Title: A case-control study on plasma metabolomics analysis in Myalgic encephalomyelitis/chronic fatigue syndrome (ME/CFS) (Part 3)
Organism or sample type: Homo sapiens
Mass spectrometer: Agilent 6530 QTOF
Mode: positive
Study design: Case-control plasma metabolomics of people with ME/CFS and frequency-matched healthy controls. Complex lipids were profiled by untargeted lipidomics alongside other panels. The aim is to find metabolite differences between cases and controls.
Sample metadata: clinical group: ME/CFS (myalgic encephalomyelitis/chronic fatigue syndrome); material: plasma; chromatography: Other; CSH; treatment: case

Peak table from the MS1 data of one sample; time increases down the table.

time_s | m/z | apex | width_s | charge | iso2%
522 | 258.098 | 2.6e3 | 9 | - | -
522 | 300.146 | 5.0e3 | 7 | - | -
522 | 200.074 | 2.8e3 | 7 | - | -
523 | 480.393 | 3.6e3 | 33 | - | -
523 | 450.355 | 2.5e3 | 8 | - | -
524 | 238.211 | 3.1e3 | 6 | - | -
524 | 159.029 | 2.9e3 | 7 | - | -
525 | 228.105 | 5.0e3 | 17 | - | -
525 | 165.114 | 2.6e3 | 6 | - | -
525 | 281.162 | 2.4e3 | 4 | - | -
525 | 194.118 | 5.2e3 | 15 | - | -
525 | 814.688 | 3.5e3 | 6 | 1 | 27
525 | 390.281 | 2.3e3 | 12 | - | -
526 | 252.226 | 3.6e3 | 28 | - | -
526 | 533.906 | 2.6e3 | 22 | - | -
526 | 178.121 | 2.5e3 | 10 | - | -
526 | 778.617 | 2.2e3 | 6 | - | -
527 | 242.122 | 3.5e3 | 18 | - | -
528 | 778.641 | 3.0e3 | 6 | - | -
528 | 200.073 | 2.2e3 | 3 | - | -
528 | 206.088 | 3.6e3 | 6 | - | -
528 | 134.100 | 2.4e3 | 5 | - | -
529 | 194.116 | 4.5e3 | 7 | - | -
529 | 254.244 | 3.5e3 | 8 | - | -
529 | 230.138 | 3.1e3 | 6 | - | -
529 | 352.109 | 2.8e3 | 12 | - | -
531 | 267.254 | 7.0e3 | 116 | 1 | 47
531 | 381.281 | 3.2e3 | 10 | - | -
531 | 302.147 | 2.7e3 | 4 | - | -
531 | 188.056 | 5.4e3 | 10 | - | -
531 | 206.092 | 4.1e3 | 10 | - | -
531 | 302.144 | 3.9e3 | 7 | - | -
531 | 559.953 | 3.6e3 | 4 | - | -
531 | 550.626 | 3.2e3 | 20 | - | -
531 | 256.820 | 3.2e3 | 49 | - | -
531 | 592.948 | 2.2e3 | 8 | - | -
532 | 254.824 | 2.3e3 | 2 | - | -
532 | 352.249 | 4.1e3 | 16 | - | -
532 | 209.237 | 2.4e3 | 3 | - | -
532 | 281.161 | 2.2e3 | 8 | - | -
